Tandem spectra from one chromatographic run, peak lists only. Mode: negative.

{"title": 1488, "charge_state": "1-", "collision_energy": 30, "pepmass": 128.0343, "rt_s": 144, "mz": [51.410,55.548,60.531,95.929,128.034], "intensity": [2,2,2,2,100]}

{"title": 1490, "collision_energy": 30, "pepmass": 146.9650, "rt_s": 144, "mz": [61.987], "intensity": [100]}

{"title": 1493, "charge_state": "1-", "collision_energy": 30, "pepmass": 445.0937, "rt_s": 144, "mz": [61.987], "intensity": [100]}

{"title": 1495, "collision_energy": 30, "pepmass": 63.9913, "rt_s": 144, "mz": [63.991], "intensity": [100]}

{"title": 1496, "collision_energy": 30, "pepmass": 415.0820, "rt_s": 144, "mz": [61.987], "intensity": [100]}

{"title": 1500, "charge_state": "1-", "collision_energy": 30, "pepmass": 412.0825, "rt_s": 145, "mz": [61.987,187.033], "intensity": [100,19]}

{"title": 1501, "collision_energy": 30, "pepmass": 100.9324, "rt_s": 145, "mz": [62.928,79.957,100.932], "intensity": [2,2,100]}

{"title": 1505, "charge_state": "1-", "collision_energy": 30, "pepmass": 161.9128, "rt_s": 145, "mz": [61.987,115.920,161.913], "intensity": [6,100,32]}

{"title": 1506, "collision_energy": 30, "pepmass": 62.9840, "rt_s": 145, "mz": [62.984,62.991], "intensity": [100,30]}

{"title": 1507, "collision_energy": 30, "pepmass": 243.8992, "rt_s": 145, "mz": [61.987,197.906,243.899], "intensity": [100,47,45]}

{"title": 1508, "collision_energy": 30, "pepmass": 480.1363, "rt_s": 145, "mz": [61.987], "intensity": [100]}

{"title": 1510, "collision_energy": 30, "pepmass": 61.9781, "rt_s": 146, "mz": [61.987], "intensity": [100]}

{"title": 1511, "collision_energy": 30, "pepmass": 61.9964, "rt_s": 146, "mz": [61.987], "intensity": [100]}

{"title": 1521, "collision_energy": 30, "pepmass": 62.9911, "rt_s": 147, "mz": [62.984,62.991], "intensity": [100,30]}

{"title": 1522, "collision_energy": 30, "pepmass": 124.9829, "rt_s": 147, "mz": [54.997,61.987,86.602,116.801], "intensity": [22,100,20,22]}

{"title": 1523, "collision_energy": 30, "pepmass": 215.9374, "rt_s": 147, "mz": [62.518,133.602,141.326,181.823], "intensity": [93,99,100,94]}

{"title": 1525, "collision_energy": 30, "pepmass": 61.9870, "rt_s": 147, "mz": [61.987], "intensity": [100]}

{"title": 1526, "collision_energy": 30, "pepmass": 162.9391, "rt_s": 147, "mz": [61.987,116.920], "intensity": [100,44]}

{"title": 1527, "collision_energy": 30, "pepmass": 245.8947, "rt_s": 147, "mz": [61.987,199.901,245.895], "intensity": [100,45,50]}

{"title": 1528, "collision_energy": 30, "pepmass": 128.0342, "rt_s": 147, "mz": [53.090,66.776,73.192,128.034], "intensity": [2,2,2,100]}

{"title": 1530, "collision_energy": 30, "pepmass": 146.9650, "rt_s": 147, "mz": [61.987], "intensity": [100]}

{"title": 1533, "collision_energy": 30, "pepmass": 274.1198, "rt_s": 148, "mz": [61.987], "intensity": [100]}

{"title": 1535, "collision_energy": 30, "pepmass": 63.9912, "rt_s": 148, "mz": [63.991], "intensity": [100]}

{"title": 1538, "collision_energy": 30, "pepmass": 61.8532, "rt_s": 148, "mz": [61.987], "intensity": [100]}

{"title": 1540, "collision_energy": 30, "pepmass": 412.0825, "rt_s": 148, "mz": [61.987,187.033], "intensity": [100,16]}

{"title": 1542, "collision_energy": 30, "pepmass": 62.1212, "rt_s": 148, "mz": [61.987], "intensity": [100]}

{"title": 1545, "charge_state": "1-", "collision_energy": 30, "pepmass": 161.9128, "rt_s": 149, "mz": [61.987,115.920,161.913], "intensity": [5,100,28]}

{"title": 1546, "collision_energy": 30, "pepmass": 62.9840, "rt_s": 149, "mz": [62.984,62.991], "intensity": [100,30]}

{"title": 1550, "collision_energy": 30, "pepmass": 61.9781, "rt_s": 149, "mz": [61.987], "intensity": [100]}

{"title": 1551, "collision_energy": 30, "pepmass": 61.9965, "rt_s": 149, "mz": [61.987], "intensity": [100]}

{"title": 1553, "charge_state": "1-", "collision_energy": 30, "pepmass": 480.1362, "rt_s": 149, "mz": [61.987], "intensity": [100]}

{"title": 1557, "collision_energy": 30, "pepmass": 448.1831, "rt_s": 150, "mz": [61.987], "intensity": [100]}

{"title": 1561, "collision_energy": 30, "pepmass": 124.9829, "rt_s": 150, "mz": [54.194,57.723,61.987,82.819], "intensity": [18,24,100,20]}

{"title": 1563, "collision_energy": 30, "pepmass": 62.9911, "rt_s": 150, "mz": [62.984,62.991], "intensity": [100,30]}

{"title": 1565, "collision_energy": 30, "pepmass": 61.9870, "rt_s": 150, "mz": [61.987], "intensity": [100]}

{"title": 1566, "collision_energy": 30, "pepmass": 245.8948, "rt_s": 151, "mz": [61.987,199.901,245.895], "intensity": [100,40,41]}

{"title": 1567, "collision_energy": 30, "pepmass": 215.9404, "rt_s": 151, "mz": [67.763,77.263,93.376,102.579,206.236], "intensity": [87,100,90,72,84]}

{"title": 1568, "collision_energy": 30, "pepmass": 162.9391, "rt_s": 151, "mz": [61.987,116.920], "intensity": [100,41]}

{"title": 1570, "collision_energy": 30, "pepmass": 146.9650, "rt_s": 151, "mz": [61.987], "intensity": [100]}

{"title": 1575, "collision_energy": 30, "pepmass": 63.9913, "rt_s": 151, "mz": [63.991], "intensity": [100]}

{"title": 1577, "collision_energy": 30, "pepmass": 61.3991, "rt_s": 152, "mz": [61.399,61.579,61.583,61.854], "intensity": [57,20,19,100]}

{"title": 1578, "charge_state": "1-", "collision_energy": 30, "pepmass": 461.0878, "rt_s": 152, "mz": [61.987,220.061], "intensity": [100,5]}

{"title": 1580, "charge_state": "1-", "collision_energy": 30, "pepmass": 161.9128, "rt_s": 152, "mz": [61.987,115.920,161.913], "intensity": [5,100,29]}

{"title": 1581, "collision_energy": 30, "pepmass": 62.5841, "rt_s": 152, "mz": [61.987,62.984,62.991], "intensity": [100,3,1]}

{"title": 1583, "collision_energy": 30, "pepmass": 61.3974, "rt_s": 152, "mz": [61.396,61.578,61.582,61.851,61.855], "intensity": [100,53,46,31,59]}

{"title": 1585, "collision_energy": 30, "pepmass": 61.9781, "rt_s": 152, "mz": [61.987], "intensity": [100]}

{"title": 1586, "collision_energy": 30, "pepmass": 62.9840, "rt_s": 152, "mz": [62.984,62.991], "intensity": [100,32]}

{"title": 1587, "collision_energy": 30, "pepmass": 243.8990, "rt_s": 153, "mz": [61.987,197.906,243.899], "intensity": [100,45,44]}

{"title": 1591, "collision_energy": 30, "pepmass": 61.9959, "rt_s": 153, "mz": [61.987], "intensity": [100]}

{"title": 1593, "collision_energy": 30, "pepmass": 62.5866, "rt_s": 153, "mz": [61.987,62.984,62.991], "intensity": [100,3,1]}

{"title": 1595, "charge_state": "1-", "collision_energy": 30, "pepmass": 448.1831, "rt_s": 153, "mz": [61.987], "intensity": [100]}

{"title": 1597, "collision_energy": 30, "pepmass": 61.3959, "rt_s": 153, "mz": [61.394,61.398,61.578,61.590,61.853], "intensity": [58,27,21,9,100]}

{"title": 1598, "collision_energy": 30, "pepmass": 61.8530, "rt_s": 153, "mz": [61.987], "intensity": [100]}

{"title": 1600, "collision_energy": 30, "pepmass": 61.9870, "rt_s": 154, "mz": [61.987], "intensity": [100]}

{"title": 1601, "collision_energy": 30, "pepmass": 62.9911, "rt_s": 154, "mz": [62.984,62.991], "intensity": [100,30]}

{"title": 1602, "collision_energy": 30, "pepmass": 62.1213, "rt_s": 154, "mz": [61.987], "intensity": [100]}

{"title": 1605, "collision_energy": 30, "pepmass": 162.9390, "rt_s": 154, "mz": [61.987,116.920], "intensity": [100,38]}

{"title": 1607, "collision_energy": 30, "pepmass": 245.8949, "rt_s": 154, "mz": [61.987,199.901,245.895], "intensity": [100,41,48]}

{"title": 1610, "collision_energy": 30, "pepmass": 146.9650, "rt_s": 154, "mz": [61.987], "intensity": [100]}

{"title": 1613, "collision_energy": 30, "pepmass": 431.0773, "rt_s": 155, "mz": [61.987,190.051], "intensity": [100,7]}

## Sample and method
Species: Arabidopsis thaliana
Mass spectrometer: Thermo Q Exactive HF hybrid Orbitrap
Material: plant tissue
Method: HILIC amide, negative mode
Title: Arabidopsis Nit1 knockout metabolomics
Repository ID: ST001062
